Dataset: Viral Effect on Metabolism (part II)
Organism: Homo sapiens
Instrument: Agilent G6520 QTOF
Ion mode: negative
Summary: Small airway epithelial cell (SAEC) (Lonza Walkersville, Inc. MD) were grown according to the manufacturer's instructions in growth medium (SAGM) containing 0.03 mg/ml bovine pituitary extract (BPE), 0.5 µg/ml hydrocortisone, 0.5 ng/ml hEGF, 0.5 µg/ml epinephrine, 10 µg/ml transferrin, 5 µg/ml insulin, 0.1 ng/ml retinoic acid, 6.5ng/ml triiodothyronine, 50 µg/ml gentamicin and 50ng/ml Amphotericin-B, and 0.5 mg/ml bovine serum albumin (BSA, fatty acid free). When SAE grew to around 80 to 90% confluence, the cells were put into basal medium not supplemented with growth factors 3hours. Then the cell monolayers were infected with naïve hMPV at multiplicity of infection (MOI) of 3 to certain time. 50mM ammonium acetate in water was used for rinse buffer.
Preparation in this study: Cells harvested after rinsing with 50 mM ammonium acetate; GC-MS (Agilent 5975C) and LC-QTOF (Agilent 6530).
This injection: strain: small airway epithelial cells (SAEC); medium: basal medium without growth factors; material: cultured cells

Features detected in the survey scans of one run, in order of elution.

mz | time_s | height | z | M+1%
241.217 | 829 | 1.6e3 | - | -
691.971 | 829 | 1.6e3 | - | -
311.169 | 829 | 1.6e3 | - | -
337.233 | 829 | 1.5e3 | - | -
339.033 | 829 | 1.2e3 | - | -
605.998 | 829 | 1.2e3 | - | -
334.141 | 829 | 1.2e3 | - | -
176.979 | 829 | 1.2e3 | - | -
706.992 | 829 | 1.1e3 | - | -
448.266 | 830 | 1.6e3 | - | -
609.354 | 830 | 1.5e3 | - | -
306.075 | 830 | 1.2e3 | - | -
588.955 | 831 | 2.7e3 | - | -
480.968 | 831 | 2.2e3 | - | -
325.021 | 831 | 1.7e3 | - | -
255.024 | 831 | 1.5e3 | - | -
663.347 | 831 | 1.4e3 | - | -
502.254 | 831 | 1.1e3 | - | -
635.358 | 832 | 1.6e3 | - | -
513.283 | 832 | 1.3e3 | - | -
258.921 | 832 | 1.3e3 | - | -
430.971 | 833 | 2.7e3 | - | -
194.940 | 833 | 1.5e3 | - | -
61.989 | 833 | 1.3e3 | - | -
176.982 | 833 | 1.2e3 | - | -
538.957 | 834 | 2.6e3 | - | -
60.994 | 834 | 2.0e3 | - | -
472.251 | 834 | 1.3e3 | - | -
501.266 | 834 | 1.1e3 | - | -
417.269 | 835 | 2.1e3 | - | -
460.301 | 835 | 1.3e3 | - | -
205.053 | 836 | 1.5e3 | - | -
449.288 | 837 | 2.6e3 | - | -
663.354 | 837 | 1.1e3 | - | -
365.110 | 837 | 1.1e3 | - | -
297.106 | 838 | 2.4e3 | - | -
488.281 | 838 | 1.8e3 | - | -
232.923 | 838 | 1.7e3 | - | -
345.093 | 838 | 1.2e3 | - | -
375.178 | 838 | 1.1e3 | - | -
253.070 | 838 | 1.1e3 | - | -
404.233 | 838 | 1.1e3 | - | -
325.017 | 839 | 1.8e3 | - | -
313.079 | 839 | 1.6e3 | - | -
517.281 | 839 | 1.5e3 | - | -
276.854 | 839 | 1.2e3 | - | -
318.147 | 839 | 1.2e3 | - | -
154.916 | 840 | 3.1e3 | - | -
230.995 | 840 | 1.5e3 | - | -
271.080 | 840 | 1.1e3 | - | -
174.959 | 840 | 1.1e3 | - | -
260.881 | 841 | 1.9e3 | - | -
220.065 | 841 | 1.8e3 | - | -
180.993 | 841 | 1.3e3 | - | -
206.913 | 841 | 1.1e3 | - | -
269.045 | 841 | 1.1e3 | - | -
445.275 | 841 | 1.1e3 | - | -
263.037 | 842 | 1.6e3 | - | -
474.279 | 842 | 1.4e3 | - | -
253.217 | 842 | 1.2e3 | - | -
607.383 | 843 | 2.7e3 | - | -
488.961 | 843 | 2.0e3 | - | -
380.975 | 843 | 1.9e3 | - | -
236.862 | 843 | 1.9e3 | - | -
351.094 | 843 | 1.4e3 | - | -
173.957 | 843 | 1.3e3 | - | -
310.878 | 843 | 1.2e3 | - | -
194.938 | 843 | 1.2e3 | - | -
345.086 | 843 | 1.1e3 | - | -
165.020 | 844 | 3.1e3 | - | -
136.937 | 844 | 2.2e3 | - | -
209.069 | 844 | 1.9e3 | - | -
326.850 | 844 | 1.6e3 | - | -
235.181 | 844 | 1.4e3 | - | -
210.915 | 844 | 1.2e3 | - | -
271.017 | 845 | 1.6e3 | - | -
132.996 | 845 | 1.5e3 | - | -
471.264 | 845 | 1.3e3 | - | -
583.348 | 845 | 1.2e3 | - | -
285.113 | 848 | 3.9e3 | - | -
475.322 | 848 | 1.7e3 | - | -
432.285 | 848 | 1.7e3 | - | -
517.310 | 848 | 1.5e3 | - | -
261.142 | 848 | 1.3e3 | - | -
61.994 | 848 | 1.2e3 | - | -
237.105 | 849 | 3.6e3 | - | -
154.925 | 849 | 3.3e3 | - | -
489.303 | 849 | 3.1e3 | - | -
165.030 | 849 | 2.8e3 | - | -
193.066 | 849 | 2.8e3 | - | -
514.326 | 849 | 1.8e3 | - | -
599.407 | 849 | 1.7e3 | 1 | 38
326.867 | 849 | 1.7e3 | - | -
197.007 | 849 | 1.7e3 | - | -
635.390 | 849 | 1.4e3 | - | -
281.001 | 849 | 1.4e3 | - | -
445.073 | 849 | 1.1e3 | - | -
263.052 | 850 | 2.3e3 | - | -
174.070 | 850 | 2.1e3 | - | -
132.945 | 850 | 1.8e3 | - | -
488.308 | 850 | 1.7e3 | - | -
205.064 | 850 | 1.7e3 | - | -
244.918 | 850 | 1.6e3 | - | -
448.292 | 850 | 1.6e3 | - | -
258.937 | 850 | 1.5e3 | - | -
310.894 | 850 | 1.3e3 | - | -
471.288 | 850 | 1.3e3 | - | -
663.388 | 850 | 1.2e3 | - | -
592.360 | 850 | 1.1e3 | - | -
409.300 | 850 | 1.1e3 | - | -
404.252 | 850 | 1.1e3 | - | -
283.280 | 851 | 3.6e3 | - | -
449.312 | 851 | 2.9e3 | - | -
236.876 | 851 | 2.1e3 | - | -
463.307 | 851 | 1.9e3 | - | -
609.383 | 851 | 1.7e3 | - | -
133.005 | 851 | 1.5e3 | - | -
391.267 | 851 | 1.4e3 | - | -
364.258 | 851 | 1.4e3 | - | -
227.214 | 851 | 1.2e3 | - | -
406.268 | 851 | 1.2e3 | - | -
607.415 | 852 | 3.1e3 | - | -
461.310 | 852 | 2.6e3 | - | -
136.946 | 852 | 2.2e3 | - | -
60.999 | 852 | 1.9e3 | - | -
365.242 | 852 | 1.8e3 | - | -
470.278 | 852 | 1.4e3 | - | -
444.270 | 852 | 1.2e3 | - | -
188.939 | 855 | 3.5e3 | - | -
236.861 | 855 | 2.0e3 | - | -
145.097 | 855 | 1.4e3 | - | -
608.383 | 855 | 1.3e3 | - | -
487.281 | 856 | 3.4e3 | - | -
289.117 | 856 | 2.1e3 | - | -
391.248 | 856 | 1.9e3 | - | -
194.939 | 856 | 1.2e3 | - | -
514.300 | 858 | 2.1e3 | - | -
260.880 | 858 | 1.8e3 | - | -
609.352 | 858 | 1.6e3 | - | -
202.054 | 859 | 2.7e3 | - | -
174.059 | 859 | 2.3e3 | - | -
325.019 | 859 | 1.8e3 | - | -
517.288 | 859 | 1.6e3 | - | -
326.851 | 859 | 1.3e3 | - | -
222.888 | 859 | 1.2e3 | - | -
489.280 | 860 | 3.2e3 | - | -
220.065 | 860 | 2.1e3 | - | -
448.269 | 860 | 1.8e3 | - | -
515.289 | 860 | 1.6e3 | - | -
339.035 | 860 | 1.4e3 | - | -
418.253 | 860 | 1.4e3 | - | -
533.256 | 860 | 1.2e3 | - | -
513.290 | 861 | 1.4e3 | - | -
444.244 | 861 | 1.3e3 | - | -
470.254 | 863 | 1.7e3 | - | -
591.334 | 863 | 1.6e3 | - | -
450.308 | 863 | 1.3e3 | - | -
474.269 | 863 | 1.1e3 | - | -
276.855 | 863 | 1.1e3 | - | -
263.038 | 864 | 1.9e3 | - | -
488.282 | 864 | 1.8e3 | - | -
432.264 | 864 | 1.7e3 | - | -
60.994 | 864 | 1.7e3 | - | -
194.940 | 864 | 1.4e3 | - | -
61.989 | 864 | 1.3e3 | - | -
472.251 | 865 | 1.4e3 | - | -
230.995 | 865 | 1.3e3 | - | -
258.038 | 865 | 1.3e3 | - | -
351.092 | 866 | 1.6e3 | 1 | 30
72.970 | 866 | 1.2e3 | - | -
390.253 | 867 | 3.9e3 | - | -
459.311 | 867 | 3.5e3 | - | -
461.286 | 867 | 2.8e3 | - | -
271.021 | 867 | 1.6e3 | - | -
192.069 | 867 | 1.3e3 | - | -
281.248 | 867 | 1.3e3 | - | -
337.232 | 867 | 1.3e3 | - | -
490.289 | 868 | 1.3e3 | - | -
263.100 | 868 | 1.2e3 | - | -
262.076 | 869 | 1.6e3 | - | -
255.025 | 869 | 1.3e3 | - | -
417.269 | 870 | 1.9e3 | - | -
351.097 | 870 | 1.5e3 | - | -
472.256 | 870 | 1.3e3 | - | -
261.126 | 870 | 1.2e3 | - | -
471.262 | 870 | 1.2e3 | - | -
463.280 | 871 | 2.0e3 | - | -
365.233 | 872 | 1.6e3 | - | -
448.265 | 872 | 1.3e3 | - | -
209.069 | 873 | 2.1e3 | - | -
274.053 | 873 | 1.7e3 | - | -
583.347 | 873 | 1.3e3 | - | -
475.298 | 874 | 1.6e3 | - | -
130.993 | 874 | 1.1e3 | - | -
515.295 | 875 | 1.6e3 | - | -
663.350 | 875 | 1.4e3 | - | -
503.277 | 875 | 1.3e3 | - | -
195.034 | 877 | 1.2e3 | - | -
351.043 | 878 | 2.0e3 | - | -
425.953 | 879 | 1.3e3 | - | -
